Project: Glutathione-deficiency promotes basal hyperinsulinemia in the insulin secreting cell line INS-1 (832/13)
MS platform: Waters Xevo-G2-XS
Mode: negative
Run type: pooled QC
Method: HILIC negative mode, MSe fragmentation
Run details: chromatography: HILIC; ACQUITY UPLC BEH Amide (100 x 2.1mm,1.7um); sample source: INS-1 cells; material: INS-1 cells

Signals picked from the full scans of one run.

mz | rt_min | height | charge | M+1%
167.042 | 5.84 | 2.2e4 | - | -
118.041 | 5.84 | 1.5e4 | - | -
292.059 | 5.84 | 1.1e4 | - | -
508.195 | 5.84 | 7.9e3 | 1 | 27
84.043 | 5.84 | 5.4e3 | - | -
656.350 | 5.84 | 5.4e3 | - | -
563.168 | 5.84 | 5.1e3 | 1 | 25
363.104 | 5.84 | 5.0e3 | - | -
335.092 | 5.84 | 4.3e3 | - | -
438.270 | 5.84 | 3.8e3 | - | -
316.121 | 5.84 | 3.5e3 | - | -
899.273 | 5.84 | 3.5e3 | - | -
307.114 | 5.84 | 2.6e3 | - | -
573.194 | 5.84 | 2.5e3 | - | -
465.183 | 5.84 | 2.4e3 | - | -
227.066 | 5.86 | 6.1e4 | 1 | 9
314.289 | 5.86 | 4.7e4 | - | -
649.217 | 5.86 | 2.0e4 | - | -
817.267 | 5.86 | 1.7e4 | 1 | 29
329.087 | 5.86 | 1.7e4 | - | -
395.115 | 5.86 | 1.4e4 | 1 | 17
101.070 | 5.86 | 1.3e4 | - | -
296.086 | 5.86 | 8.7e3 | - | -
985.321 | 5.86 | 8.5e3 | - | -
125.035 | 5.86 | 6.2e3 | - | -
460.186 | 5.86 | 5.4e3 | - | -
459.168 | 5.86 | 5.3e3 | - | -
295.102 | 5.86 | 5.0e3 | - | -
297.140 | 5.86 | 4.6e3 | - | -
731.218 | 5.86 | 4.3e3 | - | -
99.055 | 5.86 | 2.8e3 | - | -
1154.373 | 5.86 | 2.7e3 | - | -
188.089 | 5.86 | 2.5e3 | - | -
1199.066 | 5.88 | 1.1e4 | 2 | 151
321.129 | 5.88 | 5.3e3 | - | -
268.128 | 5.88 | 4.9e3 | - | -
278.124 | 5.88 | 2.4e3 | - | -
104.034 | 5.89 | 6.8e4 | 1 | 4
186.038 | 5.89 | 8.6e3 | - | -
74.023 | 5.89 | 5.9e3 | - | -
423.254 | 5.89 | 5.6e3 | - | -
907.465 | 5.89 | 4.7e3 | 2 | 97
871.937 | 5.89 | 4.3e3 | - | -
579.231 | 5.89 | 2.9e3 | - | -
140.011 | 5.89 | 2.3e3 | - | -
494.177 | 5.89 | 2.2e3 | - | -
552.231 | 5.91 | 3.4e3 | - | -
312.080 | 5.91 | 2.6e3 | - | -
410.203 | 5.91 | 2.2e3 | - | -
232.045 | 5.91 | 2.2e3 | - | -
303.110 | 5.93 | 2.6e4 | 1 | 10
131.045 | 5.93 | 1.4e4 | - | -
113.034 | 5.93 | 7.3e3 | - | -
446.176 | 5.93 | 6.5e3 | - | -
356.145 | 5.93 | 5.1e3 | - | -
135.057 | 5.93 | 4.4e3 | - | -
430.160 | 5.93 | 3.5e3 | - | -
431.149 | 5.93 | 3.3e3 | - | -
455.176 | 5.93 | 3.1e3 | - | -
467.170 | 5.93 | 2.9e3 | 1 | 38
354.092 | 5.93 | 2.2e3 | - | -
323.113 | 5.95 | 1.4e4 | 1 | 16
450.118 | 5.95 | 1.1e4 | 1 | 22
255.058 | 5.95 | 9.1e3 | - | -
137.032 | 5.95 | 3.4e3 | - | -
366.164 | 5.95 | 3.3e3 | - | -
327.129 | 5.95 | 2.6e3 | - | -
205.071 | 5.95 | 2.6e3 | - | -
449.158 | 5.96 | 2.0e4 | - | -
407.140 | 5.96 | 6.4e3 | - | -
489.192 | 5.96 | 5.1e3 | 1 | 27
422.175 | 5.96 | 5.1e3 | - | -
476.149 | 5.96 | 5.1e3 | - | -
338.095 | 5.96 | 2.8e3 | - | -
93.043 | 5.96 | 2.8e3 | - | -
214.071 | 5.98 | 2.4e4 | 1 | 13
101.023 | 5.98 | 2.4e4 | - | -
232.082 | 5.98 | 1.1e4 | - | -
892.216 | 5.98 | 8.1e3 | - | -
425.124 | 5.98 | 2.9e3 | - | -
585.156 | 5.98 | 2.6e3 | - | -
135.969 | 5.98 | 2.6e3 | - | -
334.113 | 6.00 | 5.9e4 | - | -
118.049 | 6.00 | 5.7e4 | - | -
282.065 | 6.00 | 2.9e4 | - | -
445.599 | 6.00 | 2.7e4 | - | -
166.060 | 6.00 | 1.9e4 | - | -
433.194 | 6.00 | 1.6e4 | - | -
107.048 | 6.00 | 1.4e4 | - | -
288.087 | 6.00 | 1.2e4 | - | -
331.112 | 6.00 | 1.2e4 | - | -
367.121 | 6.00 | 1.1e4 | - | -
188.044 | 6.00 | 9.7e3 | - | -
547.783 | 6.00 | 9.3e3 | 2 | 55
418.101 | 6.00 | 6.8e3 | - | -
470.153 | 6.00 | 3.7e3 | - | -
1096.579 | 6.00 | 3.7e3 | - | -
202.070 | 6.00 | 3.6e3 | - | -
426.140 | 6.00 | 3.4e3 | - | -
137.036 | 6.00 | 3.3e3 | - | -
377.059 | 6.01 | 2.4e4 | - | -
539.167 | 6.01 | 9.5e3 | - | -
262.091 | 6.01 | 7.5e3 | - | -
293.086 | 6.01 | 7.3e3 | - | -
203.065 | 6.01 | 5.5e3 | - | -
220.081 | 6.01 | 4.3e3 | - | -
130.087 | 6.03 | 5.2e4 | - | -
197.021 | 6.04 | 6.9e4 | - | -
226.048 | 6.04 | 5.0e4 | - | -
152.994 | 6.04 | 4.1e4 | - | -
383.113 | 6.04 | 2.0e4 | - | -
168.042 | 6.04 | 1.8e4 | - | -
398.121 | 6.04 | 1.2e4 | - | -
253.009 | 6.04 | 9.5e3 | - | -
300.101 | 6.04 | 7.2e3 | - | -
304.105 | 6.04 | 6.2e3 | - | -
319.092 | 6.04 | 5.8e3 | - | -
411.164 | 6.04 | 5.8e3 | - | -
354.069 | 6.04 | 3.0e3 | - | -
407.126 | 6.06 | 6.0e4 | 1 | 14
328.114 | 6.06 | 5.0e4 | - | -
537.207 | 6.06 | 2.9e4 | 1 | 20
463.154 | 6.06 | 2.0e4 | 1 | 22
218.067 | 6.06 | 1.1e4 | - | -
494.189 | 6.06 | 1.0e4 | - | -
421.143 | 6.06 | 6.2e3 | - | -
98.059 | 6.06 | 3.7e3 | - | -
364.113 | 6.06 | 3.3e3 | - | -
211.082 | 6.06 | 2.3e3 | - | -
448.156 | 6.08 | 6.7e4 | - | -
373.122 | 6.08 | 1.7e4 | - | -
583.198 | 6.08 | 1.7e4 | 1 | 24
457.154 | 6.08 | 1.4e4 | - | -
337.112 | 6.08 | 9.2e3 | - | -
493.166 | 6.08 | 8.4e3 | - | -
446.193 | 6.08 | 6.9e3 | - | -
434.139 | 6.08 | 5.4e3 | - | -
189.012 | 6.08 | 3.1e3 | - | -
350.072 | 6.08 | 2.7e3 | - | -
396.115 | 6.09 | 2.5e4 | - | -
399.144 | 6.09 | 2.1e4 | - | -
305.100 | 6.09 | 1.7e4 | 1 | 20
230.040 | 6.09 | 9.8e3 | - | -
1180.965 | 6.09 | 9.2e3 | 2 | 136
493.160 | 6.09 | 7.5e3 | - | -
351.139 | 6.09 | 3.9e3 | - | -
440.171 | 6.09 | 3.6e3 | - | -
360.264 | 6.09 | 3.6e3 | - | -
248.063 | 6.09 | 3.2e3 | - | -
359.261 | 6.09 | 2.3e3 | - | -
505.200 | 6.09 | 2.3e3 | - | -
419.182 | 6.11 | 6.9e4 | 1 | 16
489.194 | 6.11 | 4.3e4 | 1 | 18
406.120 | 6.11 | 3.1e4 | - | -
365.081 | 6.11 | 1.6e4 | - | -
581.222 | 6.11 | 1.5e4 | - | -
418.188 | 6.11 | 1.5e4 | - | -
498.192 | 6.11 | 1.2e4 | - | -
408.162 | 6.11 | 1.1e4 | - | -
374.086 | 6.11 | 1.1e4 | 1 | 18
381.099 | 6.11 | 9.1e3 | - | -
527.158 | 6.11 | 5.8e3 | - | -
475.178 | 6.11 | 5.3e3 | - | -
217.001 | 6.11 | 4.9e3 | - | -
540.181 | 6.11 | 4.6e3 | - | -
624.237 | 6.11 | 3.4e3 | - | -
471.150 | 6.11 | 3.2e3 | - | -
431.148 | 6.11 | 3.1e3 | - | -
487.179 | 6.11 | 3.0e3 | - | -
485.116 | 6.11 | 2.9e3 | - | -
472.164 | 6.11 | 2.6e3 | - | -
608.791 | 6.13 | 8.8e3 | 2 | 70
307.113 | 6.13 | 8.1e3 | - | -
469.160 | 6.13 | 6.1e3 | 1 | 39
1143.031 | 6.13 | 6.0e3 | - | -
173.093 | 6.13 | 5.5e3 | - | -
275.052 | 6.13 | 5.3e3 | - | -
283.263 | 6.13 | 3.4e3 | - | -
335.071 | 6.13 | 2.8e3 | - | -
477.180 | 6.13 | 2.8e3 | - | -
524.143 | 6.13 | 2.3e3 | - | -
270.066 | 6.15 | 6.5e4 | 1 | 10
182.022 | 6.15 | 3.4e4 | - | -
131.082 | 6.15 | 9.4e3 | - | -
333.060 | 6.15 | 6.2e3 | - | -
116.070 | 6.15 | 4.3e3 | - | -
108.012 | 6.15 | 4.0e3 | - | -
268.132 | 6.15 | 3.3e3 | - | -
474.279 | 6.15 | 2.8e3 | - | -
173.957 | 6.15 | 2.7e3 | - | -
531.179 | 6.15 | 2.7e3 | - | -
174.954 | 6.15 | 2.4e3 | - | -
387.154 | 6.15 | 2.3e3 | - | -
239.078 | 6.16 | 6.5e4 | - | -
161.045 | 6.16 | 2.4e4 | - | -
473.274 | 6.16 | 5.3e3 | - | -
371.106 | 6.16 | 4.4e3 | - | -
369.098 | 6.16 | 3.8e3 | - | -
589.207 | 6.16 | 3.5e3 | - | -
404.103 | 6.16 | 2.8e3 | - | -
326.123 | 6.16 | 2.2e3 | - | -
658.198 | 6.18 | 6.4e4 | 1 | 20
382.098 | 6.18 | 1.8e4 | - | -
558.180 | 6.18 | 1.5e4 | - | -
427.109 | 6.18 | 1.5e4 | - | -
597.188 | 6.18 | 1.4e4 | - | -
1180.975 | 6.18 | 8.2e3 | - | -
152.994 | 6.20 | 3.1e4 | - | -
140.011 | 6.20 | 2.9e4 | - | -
296.051 | 6.20 | 2.9e4 | - | -
418.102 | 6.20 | 2.6e4 | - | -
517.139 | 6.20 | 2.3e4 | - | -
556.164 | 6.20 | 1.6e4 | - | -
719.258 | 6.20 | 9.2e3 | 1 | 34
555.181 | 6.20 | 8.3e3 | - | -
657.211 | 6.20 | 4.8e3 | - | -
156.011 | 6.20 | 4.7e3 | - | -
730.338 | 6.20 | 4.4e3 | - | -
786.980 | 6.20 | 3.9e3 | 3 | 138
346.972 | 6.20 | 3.3e3 | - | -
645.222 | 6.20 | 2.4e3 | - | -
78.957 | 6.21 | 4.0e4 | - | -
474.126 | 6.21 | 2.0e4 | - | -
621.222 | 6.21 | 1.2e4 | 1 | 28
431.585 | 6.21 | 1.1e4 | - | -
648.222 | 6.21 | 9.5e3 | - | -
256.057 | 6.21 | 6.0e3 | - | -
337.125 | 6.21 | 5.9e3 | - | -
217.004 | 6.21 | 4.8e3 | - | -
550.181 | 6.21 | 4.6e3 | - | -
515.164 | 6.21 | 3.9e3 | - | -
864.188 | 6.21 | 3.9e3 | - | -
963.474 | 6.21 | 3.7e3 | 2 | 101
348.140 | 6.21 | 3.4e3 | - | -
763.291 | 6.21 | 3.0e3 | - | -
522.192 | 6.21 | 3.0e3 | - | -
941.459 | 6.21 | 2.6e3 | 2 | 86
541.180 | 6.21 | 2.5e3 | - | -
299.025 | 6.23 | 5.0e4 | - | -
909.386 | 6.23 | 3.1e4 | 1 | 41
511.213 | 6.23 | 3.1e4 | - | -
507.102 | 6.23 | 2.3e4 | - | -
484.143 | 6.23 | 1.4e4 | - | -
931.364 | 6.23 | 1.0e4 | - | -
454.684 | 6.23 | 7.6e3 | - | -
529.178 | 6.23 | 5.0e3 | - | -
464.154 | 6.23 | 2.4e3 | 1 | 48
274.177 | 6.25 | 4.9e4 | - | -
376.102 | 6.25 | 3.9e4 | 1 | 15
425.125 | 6.25 | 6.8e3 | - | -
232.925 | 6.25 | 6.6e3 | - | -
193.036 | 6.25 | 3.3e3 | - | -
117.017 | 6.27 | 4.9e4 | - | -
172.957 | 6.27 | 2.8e4 | - | -
154.946 | 6.27 | 1.6e4 | - | -
121.031 | 6.27 | 1.5e4 | - | -
436.226 | 6.27 | 8.3e3 | - | -
496.159 | 6.27 | 7.7e3 | - | -
322.067 | 6.27 | 7.1e3 | - | -
99.007 | 6.27 | 3.1e3 | - | -
178.841 | 6.27 | 3.0e3 | - | -
363.103 | 6.27 | 2.3e3 | - | -
116.034 | 6.28 | 1.9e4 | - | -
196.994 | 6.28 | 1.1e4 | 1 | 14
336.033 | 6.28 | 4.7e3 | - | -
192.088 | 6.28 | 4.1e3 | - | -
589.236 | 6.30 | 3.9e4 | - | -
566.197 | 6.30 | 2.1e4 | - | -
520.217 | 6.30 | 1.9e4 | - | -
441.165 | 6.30 | 1.4e4 | - | -
519.213 | 6.30 | 1.1e4 | - | -
588.230 | 6.30 | 9.7e3 | - | -
628.333 | 6.30 | 9.5e3 | - | -
470.191 | 6.30 | 7.4e3 | - | -
394.137 | 6.30 | 5.0e3 | - | -
468.178 | 6.30 | 4.5e3 | - | -
565.194 | 6.30 | 3.6e3 | - | -
402.040 | 6.30 | 3.3e3 | - | -
439.158 | 6.30 | 2.8e3 | - | -
467.171 | 6.30 | 2.8e3 | - | -
573.226 | 6.30 | 2.4e3 | - | -
498.215 | 6.32 | 6.3e4 | - | -
411.164 | 6.32 | 5.4e4 | - | -
398.151 | 6.32 | 4.2e4 | - | -
391.123 | 6.32 | 4.0e4 | - | -
351.141 | 6.32 | 2.8e4 | - | -
390.121 | 6.32 | 2.3e4 | - | -
458.190 | 6.32 | 1.9e4 | - | -
387.119 | 6.32 | 1.9e4 | - | -
127.050 | 6.32 | 1.8e4 | - | -
508.217 | 6.32 | 1.7e4 | - | -
386.118 | 6.32 | 1.3e4 | - | -
385.133 | 6.32 | 1.2e4 | - | -
397.145 | 6.32 | 1.2e4 | - | -
410.160 | 6.32 | 8.1e3 | - | -
620.243 | 6.32 | 7.6e3 | - | -
289.103 | 6.32 | 7.4e3 | - | -
477.159 | 6.32 | 5.5e3 | - | -
478.161 | 6.32 | 4.5e3 | - | -
354.148 | 6.32 | 4.0e3 | - | -
543.223 | 6.32 | 3.4e3 | - | -
292.140 | 6.32 | 3.0e3 | - | -
572.235 | 6.32 | 2.8e3 | - | -
494.173 | 6.32 | 2.7e3 | - | -
222.098 | 6.33 | 1.6e4 | - | -
301.071 | 6.33 | 9.4e3 | - | -
229.082 | 6.33 | 5.8e3 | - | -
344.106 | 6.33 | 5.8e3 | - | -
536.172 | 6.33 | 4.3e3 | - | -
181.025 | 6.33 | 3.0e3 | - | -
421.181 | 6.33 | 2.2e3 | - | -
324.095 | 6.35 | 1.3e4 | - | -
466.175 | 6.35 | 6.8e3 | - | -
436.124 | 6.35 | 4.8e3 | - | -
504.183 | 6.35 | 4.1e3 | - | -
196.070 | 6.35 | 3.4e3 | - | -
450.147 | 6.35 | 2.9e3 | - | -
500.203 | 6.37 | 3.8e4 | 1 | 19
281.106 | 6.37 | 3.8e4 | - | -
176.055 | 6.37 | 2.2e4 | - | -
435.126 | 6.37 | 1.9e4 | - | -
359.046 | 6.37 | 1.8e4 | - | -
251.097 | 6.37 | 1.7e4 | - | -
241.083 | 6.37 | 1.7e4 | - | -
596.196 | 6.37 | 1.6e4 | 1 | 32
259.093 | 6.37 | 1.2e4 | - | -
104.034 | 6.37 | 1.1e4 | - | -
252.098 | 6.37 | 6.9e3 | - | -
328.116 | 6.37 | 5.3e3 | - | -
164.071 | 6.37 | 4.5e3 | - | -
827.391 | 6.37 | 4.3e3 | - | -
504.191 | 6.37 | 4.1e3 | - | -
248.076 | 6.37 | 4.0e3 | - | -
203.066 | 6.37 | 3.3e3 | - | -
741.079 | 6.37 | 3.2e3 | - | -
342.119 | 6.37 | 2.9e3 | - | -
393.970 | 6.37 | 2.2e3 | - | -
168.026 | 6.39 | 5.9e4 | - | -
290.089 | 6.39 | 4.2e4 | - | -
151.061 | 6.39 | 4.0e4 | - | -
337.061 | 6.39 | 2.9e4 | - | -
144.064 | 6.39 | 2.8e4 | - | -
349.071 | 6.39 | 1.7e4 | - | -
126.055 | 6.39 | 1.2e4 | - | -
304.061 | 6.39 | 1.1e4 | - | -
587.180 | 6.39 | 1.1e4 | - | -
318.061 | 6.39 | 1.1e4 | - | -
200.056 | 6.39 | 1.1e4 | - | -
325.184 | 6.39 | 9.2e3 | - | -
317.086 | 6.39 | 8.7e3 | - | -
427.148 | 6.39 | 8.3e3 | - | -
306.079 | 6.39 | 8.0e3 | - | -
346.125 | 6.39 | 7.3e3 | - | -
311.168 | 6.39 | 7.0e3 | - | -
286.061 | 6.39 | 6.8e3 | - | -
291.084 | 6.39 | 6.8e3 | - | -
150.058 | 6.39 | 6.6e3 | - | -
101.023 | 6.39 | 6.2e3 | - | -
434.994 | 6.39 | 6.1e3 | 1 | 21
230.065 | 6.39 | 5.3e3 | - | -
432.990 | 6.39 | 5.0e3 | - | -
463.138 | 6.39 | 4.7e3 | - | -
362.045 | 6.39 | 4.7e3 | - | -
1030.027 | 6.39 | 4.5e3 | - | -
339.202 | 6.39 | 4.2e3 | - | -
431.994 | 6.39 | 4.0e3 | - | -
227.066 | 6.39 | 4.0e3 | - | -
297.153 | 6.39 | 3.2e3 | - | -
667.167 | 6.39 | 3.1e3 | - | -
235.074 | 6.39 | 2.9e3 | - | -
522.171 | 6.39 | 2.8e3 | - | -
84.044 | 6.39 | 2.7e3 | - | -
430.993 | 6.39 | 2.7e3 | - | -
476.149 | 6.40 | 6.8e4 | 1 | 24
545.212 | 6.40 | 5.4e4 | 1 | 22
263.126 | 6.40 | 4.5e4 | - | -
637.220 | 6.40 | 4.4e4 | 1 | 27
143.081 | 6.40 | 2.5e4 | - | -
498.130 | 6.40 | 1.6e4 | - | -
623.218 | 6.40 | 8.9e3 | - | -
566.182 | 6.40 | 6.5e3 | - | -
850.166 | 6.40 | 6.0e3 | - | -
228.048 | 6.40 | 5.9e3 | - | -
125.071 | 6.40 | 4.8e3 | - | -
112.038 | 6.40 | 4.5e3 | - | -
552.187 | 6.40 | 4.2e3 | - | -
339.196 | 6.40 | 3.9e3 | - | -
610.208 | 6.40 | 3.8e3 | - | -
297.148 | 6.40 | 3.1e3 | - | -
880.166 | 6.40 | 3.0e3 | - | -
580.218 | 6.40 | 3.0e3 | - | -
428.995 | 6.40 | 3.0e3 | - | -
326.122 | 6.40 | 2.9e3 | - | -
433.994 | 6.40 | 2.8e3 | - | -
431.154 | 6.40 | 2.4e3 | - | -
622.231 | 6.40 | 2.2e3 | - | -
177.040 | 6.40 | 2.2e3 | - | -
367.106 | 6.42 | 3.0e4 | - | -
116.034 | 6.42 | 1.8e4 | - | -
305.099 | 6.42 | 9.0e3 | - | -
